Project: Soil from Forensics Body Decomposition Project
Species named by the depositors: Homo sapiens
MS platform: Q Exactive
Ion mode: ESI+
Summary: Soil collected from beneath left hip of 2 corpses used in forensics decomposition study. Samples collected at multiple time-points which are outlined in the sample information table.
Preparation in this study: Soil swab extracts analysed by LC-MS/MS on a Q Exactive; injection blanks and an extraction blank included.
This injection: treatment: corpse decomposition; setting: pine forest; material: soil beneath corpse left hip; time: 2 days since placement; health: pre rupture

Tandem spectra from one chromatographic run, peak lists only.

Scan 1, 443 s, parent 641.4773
<pre>
641.4778/1000;
602.4976/12;
601.4863/44;
433.2971/20;
281.1088/8;
247.0162/14;
229.0012/42;
214.9854/17;
213.0096/12;
198.9929/7;
197.0141/8;
173.0133/10;
171.0139/45;
155.0207/8;
153.0048/8
</pre>

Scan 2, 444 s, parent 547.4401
<pre>
524.2612/42;
461.3336/80;
418.0800/39;
402.9279/40;
343.2264/84;
293.1465/199;
293.1172/37;
271.3210/44;
270.3199/177;
262.1453/44;
248.1707/38;
211.0471/40;
210.0520/196;
209.0477/1000;
201.2432/271;
200.2401/453;
186.8893/39;
182.8112/35;
130.1601/63;
111.8960/38;
91.0587/53
</pre>

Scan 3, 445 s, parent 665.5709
<pre>
665.5690/733;
644.5875/39;
643.5874/123;
407.3006/31;
392.3090/21;
391.3055/184;
200.2367/21;
172.0135/49;
171.0137/1000;
155.0188/211;
153.0031/111
</pre>

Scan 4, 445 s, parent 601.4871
<pre>
601.4850/532;
447.3446/43;
299.0796/34;
297.0996/53;
283.2633/38;
283.0842/59;
281.1057/81;
267.0896/67;
248.9896/95;
248.0118/60;
247.0117/327;
232.9960/200;
230.9991/43;
230.9796/77;
230.0010/186;
229.0011/1000;
215.9850/79;
214.9855/385;
214.0058/45;
213.0062/330;
198.9907/112;
197.0113/172
</pre>

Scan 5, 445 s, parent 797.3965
<pre>
797.3970/1000;
421.9268/10;
369.4348/10;
336.2211/11;
329.9423/10;
229.0053/43;
225.0648/10;
140.0688/13;
91.9287/15;
91.0584/12
</pre>

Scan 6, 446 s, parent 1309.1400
<pre>
667.5697/212;
666.5716/754;
666.4666/25;
665.5685/1000
</pre>

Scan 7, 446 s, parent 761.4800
<pre>
761.4833/1000;
301.0621/5
</pre>

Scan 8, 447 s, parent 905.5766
<pre>
905.5793/1000;
521.6857/10;
442.7415/9;
329.2455/10;
262.1774/9;
222.9478/8;
200.2401/72;
167.8655/8
</pre>

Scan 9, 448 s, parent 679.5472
<pre>
679.5476/1000;
495.2747/5
</pre>

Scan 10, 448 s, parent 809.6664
<pre>
809.6650/1000;
765.5323/7;
747.5286/27;
301.2149/6;
229.0027/11;
200.2396/8
</pre>

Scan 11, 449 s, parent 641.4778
<pre>
641.4777/1000;
602.4963/7;
601.4836/39;
433.2998/28;
389.2972/6;
247.0155/11;
233.0000/12;
229.0013/45;
214.9856/22;
213.0099/12;
173.0133/13;
172.0177/5;
171.0138/61;
155.0209/14;
153.0038/8
</pre>

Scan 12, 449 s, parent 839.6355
<pre>
839.6385/1000;
821.6403/29;
677.5370/9;
669.2115/9;
651.4164/8;
572.1263/8;
488.8918/7;
444.4507/8;
354.1738/7;
329.2448/8;
311.0826/8;
281.1843/8;
259.2465/7
</pre>

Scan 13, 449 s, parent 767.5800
<pre>
767.5811/1000;
751.9404/11;
329.2434/8;
229.0045/45;
226.9513/8;
213.0096/14;
166.9820/7;
163.8798/8;
99.8757/6;
90.9777/12
</pre>

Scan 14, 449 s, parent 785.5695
<pre>
785.5748/1000;
684.2211/15;
683.7603/17;
622.2341/14;
548.1640/13;
512.0682/13;
399.8691/13;
320.3832/13;
247.0150/20;
229.0044/31;
213.0088/14;
160.1804/12;
157.9075/12;
156.0886/13
</pre>

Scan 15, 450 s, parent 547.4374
<pre>
473.1828/32;
461.3386/55;
294.1466/49;
293.1463/176;
270.3209/195;
210.0517/217;
209.0479/1000;
201.2405/324;
200.2369/583;
130.1606/63;
90.9777/47
</pre>

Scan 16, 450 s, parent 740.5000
<pre>
435.2971/321;
434.3001/739;
433.2983/1000;
325.0824/66;
307.2126/164;
297.1054/86;
283.0893/121;
282.1107/76;
281.1049/134;
267.0938/114;
254.9667/97;
247.0119/234;
239.1166/78;
232.9967/132;
230.0055/215;
229.0011/748;
215.9882/80;
214.9856/263;
213.0059/192;
197.0149/123;
171.0161/115;
147.1212/70
</pre>

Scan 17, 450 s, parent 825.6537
<pre>
825.6551/1000;
566.0052/15;
401.0650/16;
331.2411/17;
170.8050/18;
89.0879/14
</pre>

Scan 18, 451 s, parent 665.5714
<pre>
665.5690/781;
644.5926/46;
643.5872/160;
407.3030/32;
392.3091/33;
391.3057/191;
311.2948/22;
200.2377/21;
172.0134/53;
171.0138/1000;
155.0189/214;
153.0031/108;
137.0083/24
</pre>

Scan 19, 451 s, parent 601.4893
<pre>
601.4853/638;
447.3431/42;
299.0779/48;
297.0997/61;
283.0829/60;
281.1049/101;
267.0890/113;
248.9893/95;
248.0112/62;
247.0117/345;
233.9956/43;
232.9960/241;
230.9992/46;
230.9799/63;
230.0015/189;
229.0012/1000;
215.9851/62;
214.9855/433;
214.0062/54;
213.0063/290;
198.9908/110;
197.0116/149
</pre>

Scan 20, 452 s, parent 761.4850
<pre>
761.4836/1000
</pre>

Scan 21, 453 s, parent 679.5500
<pre>
679.5475/1000;
495.2725/8
</pre>

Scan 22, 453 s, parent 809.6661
<pre>
809.6655/1000;
747.5285/24;
502.2550/5;
200.2394/5
</pre>

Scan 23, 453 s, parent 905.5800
<pre>
905.5801/1000;
329.2451/8;
201.2425/12;
200.2375/56
</pre>

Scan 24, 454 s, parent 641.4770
<pre>
641.4781/1000;
602.5023/13;
601.4845/42;
433.2996/18;
407.3063/5;
301.2153/5;
267.0928/5;
247.0154/11;
233.0006/11;
229.0012/46;
214.9894/16;
213.0068/16;
197.0134/8;
173.0128/8;
171.0139/38
</pre>

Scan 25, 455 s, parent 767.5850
<pre>
767.5813/1000;
749.5449/17;
748.5331/12;
727.5010/11;
681.5395/15;
329.2467/12;
261.3117/11;
247.0139/18;
243.0155/9;
230.1659/10;
229.0055/40;
214.9881/16;
213.0088/19;
158.9656/13;
112.9962/8;
97.9804/8;
91.9280/10;
90.9779/10
</pre>

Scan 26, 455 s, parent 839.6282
<pre>
839.6379/1000;
821.6491/15;
593.0326/8;
224.8017/9
</pre>

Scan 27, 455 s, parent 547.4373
<pre>
494.4278/34;
464.9742/33;
461.3367/57;
303.7628/37;
294.1484/40;
293.1475/188;
270.3199/165;
270.2450/28;
242.2866/35;
211.0470/86;
210.0515/166;
209.0478/1000;
201.2438/278;
200.2372/463;
130.1603/51;
107.9680/34;
90.9779/51
</pre>

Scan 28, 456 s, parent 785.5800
<pre>
785.5749/1000;
732.5630/16;
649.7487/15;
418.8310/18;
229.0039/32;
212.8816/14;
124.0880/21;
103.9720/13
</pre>

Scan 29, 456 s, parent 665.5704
<pre>
665.5690/753;
644.5923/36;
643.5872/156;
407.2982/30;
392.3073/28;
391.3053/177;
172.9930/21;
172.0136/49;
171.0137/1000;
155.0188/214;
153.0032/115;
137.0085/22
</pre>

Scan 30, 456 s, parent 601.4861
<pre>
601.4855/615;
447.3459/35;
299.0783/40;
297.1003/69;
283.0828/79;
281.1055/109;
267.0895/96;
248.9898/92;
248.0115/61;
247.0117/321;
233.9962/37;
232.9960/253;
230.9997/44;
230.9801/75;
230.0015/166;
229.0012/1000;
215.9856/57;
214.9855/424;
214.0065/53;
213.0062/296;
198.9907/108;
197.0115/163
</pre>

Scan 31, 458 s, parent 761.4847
<pre>
761.4833/1000;
101.0712/80;
100.1135/55
</pre>

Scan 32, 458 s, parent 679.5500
<pre>
679.5475/1000;
664.4523/13;
663.4522/38;
608.3943/15;
607.3914/63;
552.3317/16;
551.3279/63;
496.2679/31;
495.2651/138;
440.2050/13;
439.2024/75;
383.1404/36;
327.0840/9
</pre>

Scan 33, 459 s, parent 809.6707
<pre>
809.6655/1000;
747.5311/33;
294.9362/9;
270.3200/10;
229.0033/12;
200.2394/9;
155.9660/8;
147.1217/9;
146.1175/54;
133.0871/7;
90.9781/10
</pre>

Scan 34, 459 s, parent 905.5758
<pre>
905.5803/1000;
608.8384/10;
290.8479/10;
244.2277/27;
243.2869/102;
242.2839/400;
242.2612/18;
226.9550/14;
200.2402/42;
187.0890/9;
118.9543/10;
90.9779/13
</pre>

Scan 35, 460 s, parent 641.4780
<pre>
641.4780/1000;
602.4993/19;
601.4866/55;
433.2975/41;
389.2959/6;
281.1084/8;
270.3191/19;
247.0150/15;
232.9979/12;
229.0017/57;
216.9248/7;
214.9888/22;
213.0096/19;
200.2370/32;
197.0133/8;
173.0119/8;
172.0156/6;
171.0137/82;
155.0209/20;
153.0042/10;
90.9778/6;
89.0606/6
</pre>

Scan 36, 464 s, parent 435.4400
<pre>
271.3182/27;
270.3151/137;
201.2404/134;
200.2371/1000
</pre>

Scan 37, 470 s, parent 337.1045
<pre>
337.1039/816;
326.8233/87;
315.8854/156;
314.8600/156;
314.8226/110;
308.8073/149;
297.1583/103;
296.1501/1000;
295.1708/79;
292.8799/201;
290.8825/276;
274.8689/177;
272.8721/208;
272.0985/63;
254.1441/82;
248.8888/94;
246.8913/100;
214.1196/67;
213.1133/203;
164.9504/89;
149.0708/554;
84.9609/68
</pre>

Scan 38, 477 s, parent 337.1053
<pre>
337.1049/1000;
326.8204/20;
323.8725/33;
315.8858/208;
314.8582/38;
314.8253/21;
309.8568/28;
297.8780/28;
296.1564/117;
290.8811/27;
282.8445/33;
244.8884/37;
135.1180/18;
84.9609/66
</pre>

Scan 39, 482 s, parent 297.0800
<pre>
292.8975/188;
284.0335/200;
283.0296/1000;
281.0531/103;
274.9208/150;
274.8842/257;
273.8466/107;
267.0001/119;
256.9124/271;
252.8961/99;
250.9373/542;
246.8886/368;
245.8899/270;
239.0897/112;
232.9275/618;
228.9155/252;
218.9312/99;
204.9351/144;
200.9206/126;
91.0586/223;
87.0446/461;
84.9610/312
</pre>

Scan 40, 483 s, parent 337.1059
<pre>
337.1053/1000;
315.8849/145;
314.8796/44;
314.3730/26;
307.7630/17;
299.0648/29;
296.1530/32;
286.1475/20;
250.8833/20;
244.8882/29;
109.1024/20
</pre>

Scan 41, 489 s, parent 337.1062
<pre>
337.1049/1000;
315.8909/120;
314.8781/30;
310.8615/25;
296.8701/34;
287.8934/23;
287.1549/22;
256.9828/20;
106.1351/22
</pre>

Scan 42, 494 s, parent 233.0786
<pre>
233.0823/416;
228.9613/269;
224.9025/160;
222.9468/148;
211.9444/294;
210.9512/438;
207.0569/218;
204.9364/219;
196.9065/76;
194.9450/120;
193.9303/289;
188.9707/132;
188.9264/71;
176.9409/215;
163.0293/66;
158.9293/110;
131.9742/458;
117.9990/186;
113.9639/1000;
99.9883/177;
88.0230/170;
84.9611/560
</pre>

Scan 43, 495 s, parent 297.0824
<pre>
287.8966/91;
285.0351/135;
284.0361/290;
283.0298/1000;
281.0561/339;
274.9209/279;
274.8843/250;
273.8850/96;
267.0014/145;
265.0221/113;
256.9123/268;
250.9409/123;
246.8885/296;
245.8903/126;
232.9319/278;
228.9147/110;
200.9209/106;
167.0555/111;
159.9705/96;
91.0586/281;
87.0455/291;
84.9610/288
</pre>

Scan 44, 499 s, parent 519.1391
<pre>
415.0373/99;
360.0327/25;
359.0354/84;
346.9793/27;
345.9823/69;
344.9754/161;
301.0651/109;
300.0619/254;
300.0290/20;
299.0612/1000;
299.0295/51;
283.0306/99;
282.0548/24;
281.0507/100;
239.0989/66;
225.0463/154;
223.0633/158;
168.0568/30;
167.0553/403;
149.0447/170;
91.0578/292
</pre>

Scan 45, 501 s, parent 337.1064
<pre>
337.1060/1000;
315.8879/70;
310.8637/23;
308.3114/18;
296.8666/20;
289.9070/18;
135.1170/18;
95.0868/19
</pre>

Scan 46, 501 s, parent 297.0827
<pre>
285.0318/72;
284.0353/260;
283.0298/1000;
281.0554/307;
274.9222/243;
274.8849/188;
268.0042/65;
267.0031/282;
256.9110/274;
246.9262/83;
246.8860/91;
245.8906/100;
232.9312/95;
228.9169/218;
225.0457/188;
218.9317/97;
200.9206/97;
159.9706/63;
114.9627/72;
91.0586/96;
87.0452/187;
84.9610/210
</pre>

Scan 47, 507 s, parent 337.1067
<pre>
337.1057/1000;
315.8898/32;
310.8625/28;
309.8558/27;
189.7882/17;
159.1490/20;
86.0127/19
</pre>

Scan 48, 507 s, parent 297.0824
<pre>
292.8952/90;
285.0321/70;
284.0356/387;
283.0297/1000;
281.0546/206;
275.8943/68;
274.9214/349;
274.8842/170;
273.8848/66;
267.0032/310;
256.9077/346;
246.9261/74;
246.8869/291;
245.8902/198;
228.9172/245;
218.9316/71;
200.9207/106;
161.0611/104;
114.9622/71;
91.0587/287;
87.0451/194;
84.9611/264
</pre>

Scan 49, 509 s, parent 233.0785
<pre>
233.0819/625;
228.9649/181;
224.9018/137;
212.9529/117;
211.9322/253;
210.9511/260;
207.0575/259;
204.9363/222;
194.9454/206;
193.9334/197;
189.0448/65;
188.9706/58;
176.9409/277;
163.0298/175;
131.9745/442;
117.9989/175;
113.9639/1000;
105.0345/69;
102.9715/69;
99.9883/157;
88.0229/155;
84.9604/539
</pre>

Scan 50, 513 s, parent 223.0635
<pre>
223.0668/338;
201.9766/93;
200.9722/952;
199.9965/141;
178.1225/300;
177.9563/674;
174.9928/181;
165.0568/252;
163.0412/151;
159.9713/111;
159.9481/110;
156.9839/292;
155.9746/1000;
153.9590/108;
141.9587/164;
137.9641/203;
132.9606/129;
121.0649/156;
119.0493/340;
113.9640/146;
93.0714/135;
91.0557/127
</pre>

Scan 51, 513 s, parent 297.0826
<pre>
284.0363/289;
283.0297/1000;
281.0561/329;
274.9222/279;
274.8854/114;
267.0030/203;
256.9079/355;
250.9421/72;
246.9261/96;
246.8877/176;
245.8895/80;
232.9306/92;
228.9155/70;
225.0444/94;
218.9315/80;
218.8910/75;
200.9202/97;
161.0613/109;
113.9652/95;
91.0586/99;
87.0451/189;
84.9607/90
</pre>

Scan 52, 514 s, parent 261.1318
<pre>
261.1313/1000;
256.9402/232;
256.8855/39;
255.9212/37;
238.9294/312;
237.9078/217;
230.9097/20;
215.1201/31;
194.9454/20;
193.9519/18;
174.9715/25;
163.9112/18;
159.0814/22;
149.0251/128;
120.0811/225;
114.0575/19;
86.0613/105;
84.9601/158;
77.0274/15
</pre>

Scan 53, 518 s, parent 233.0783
<pre>
233.0819/818;
228.9645/224;
224.9025/228;
211.9457/102;
211.9309/271;
210.9510/504;
207.0566/391;
204.9365/278;
194.9445/204;
193.9333/358;
189.0448/111;
179.1088/214;
176.9381/334;
163.0299/222;
158.9297/269;
131.9742/485;
117.9992/286;
113.9639/1000;
102.9715/94;
99.9884/325;
88.0229/221;
84.9602/735
</pre>

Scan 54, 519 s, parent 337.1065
<pre>
337.1055/1000;
315.8897/35;
181.9960/17;
98.1073/15;
84.9610/22;
80.9698/15
</pre>

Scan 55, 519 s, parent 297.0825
<pre>
285.0324/79;
284.0341/234;
283.0298/1000;
282.0535/59;
281.0547/292;
281.0264/79;
274.9220/254;
274.8845/195;
267.0021/235;
256.9113/265;
253.8816/55;
250.9407/62;
245.8896/95;
232.9300/95;
228.9165/94;
218.9307/72;
200.9207/102;
161.0613/102;
114.9629/56;
91.0586/202;
87.0453/206;
84.9611/196
</pre>

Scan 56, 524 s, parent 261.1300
<pre>
261.1310/1000;
256.9406/282;
256.8854/41;
256.8572/19;
255.9215/31;
239.8893/38;
239.0413/26;
238.9298/322;
237.9082/179;
218.8653/22;
215.1205/28;
205.1253/32;
179.1215/21;
163.1133/26;
149.0250/91;
132.0803/20;
130.8980/19;
120.0823/180;
107.0503/21;
102.9715/21;
86.0612/94;
84.9603/148
</pre>

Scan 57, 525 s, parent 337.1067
<pre>
337.1054/1000;
315.8909/24;
296.1550/27;
242.0079/15;
116.8931/16;
116.8818/16;
93.0517/14;
79.1058/14
</pre>

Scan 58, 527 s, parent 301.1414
<pre>
301.1458/1000;
296.9100/112;
283.1788/112;
280.1063/348;
278.8994/125;
261.1885/77;
257.0906/264;
256.8880/71;
251.8868/67;
214.0277/70;
183.0159/83;
162.9986/55;
133.0872/74;
116.9672/58;
109.0663/64;
98.9999/53;
89.0609/261;
84.9610/99;
75.0495/49
</pre>

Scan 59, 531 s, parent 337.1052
<pre>
337.1055/1000;
315.8880/31;
314.8791/27;
306.8063/18;
299.0600/18;
296.1531/38;
179.8257/18
</pre>

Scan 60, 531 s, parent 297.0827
<pre>
290.8982/60;
285.0326/70;
284.0357/278;
283.0299/1000;
281.0557/311;
274.9203/258;
274.8856/211;
267.0023/253;
256.9121/336;
250.9396/92;
246.8853/142;
245.8895/189;
232.9314/214;
228.9172/203;
225.0461/67;
218.9308/137;
200.9205/111;
161.0613/96;
91.0587/268;
89.0610/80;
87.0452/176;
84.9606/162
</pre>

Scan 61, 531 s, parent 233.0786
<pre>
233.0781/729;
228.9647/231;
224.9021/259;
222.9464/103;
211.9452/192;
210.9515/477;
207.0572/282;
206.9806/106;
204.9354/227;
194.9459/207;
193.9321/109;
193.1334/92;
179.1090/174;
176.9407/241;
163.0285/144;
158.9298/175;
131.9742/378;
117.9992/222;
113.9653/1000;
99.9886/210;
88.0229/103;
84.9602/685
</pre>

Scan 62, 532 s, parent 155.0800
<pre>
155.0813/801;
151.9602/31;
149.9613/65;
144.9660/54;
133.9499/38;
131.9742/464;
127.0865/95;
126.9554/76;
119.9513/31;
115.9641/49;
115.0866/29;
114.9652/27;
113.9638/1000;
111.0808/26;
109.1014/107;
108.9585/32;
98.0603/29;
97.0650/27;
95.0859/37;
95.0496/41;
90.9481/196;
82.0656/37
</pre>

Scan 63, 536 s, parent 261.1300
<pre>
261.1310/1000;
256.9402/215;
256.8857/40;
255.9223/36;
244.9393/26;
238.9288/274;
238.9060/23;
238.8966/27;
237.9122/145;
205.1234/27;
194.9451/24;
179.0199/22;
149.0251/83;
120.0810/234;
100.9821/17;
86.0612/88;
84.9602/168
</pre>

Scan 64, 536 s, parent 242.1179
<pre>
242.1174/259;
236.8787/33;
231.9029/32;
220.9092/161;
219.9557/131;
218.9635/73;
210.9246/30;
208.8855/43;
205.9003/25;
202.8976/27;
200.9197/50;
196.9418/103;
195.9463/100;
194.9462/88;
192.9132/25;
162.9993/34;
139.9821/137;
123.1181/29;
123.0809/29;
106.0379/56;
105.0338/1000;
95.0868/41
</pre>

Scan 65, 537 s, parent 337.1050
<pre>
337.1057/1000;
310.8637/22;
296.1558/104;
288.3032/17;
137.0642/16;
103.8926/17;
97.1024/19;
87.0453/20;
85.9655/15
</pre>

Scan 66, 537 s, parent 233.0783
<pre>
233.0816/1000;
228.9643/221;
224.9026/257;
222.9465/108;
212.9540/101;
211.9455/106;
211.9298/110;
210.9510/424;
207.0538/422;
204.9352/187;
201.9299/112;
194.9448/192;
193.9317/167;
176.9408/214;
163.0299/326;
158.9293/170;
131.9759/496;
117.9985/191;
113.9639/901;
99.9884/284;
88.0227/92;
84.9601/860
</pre>
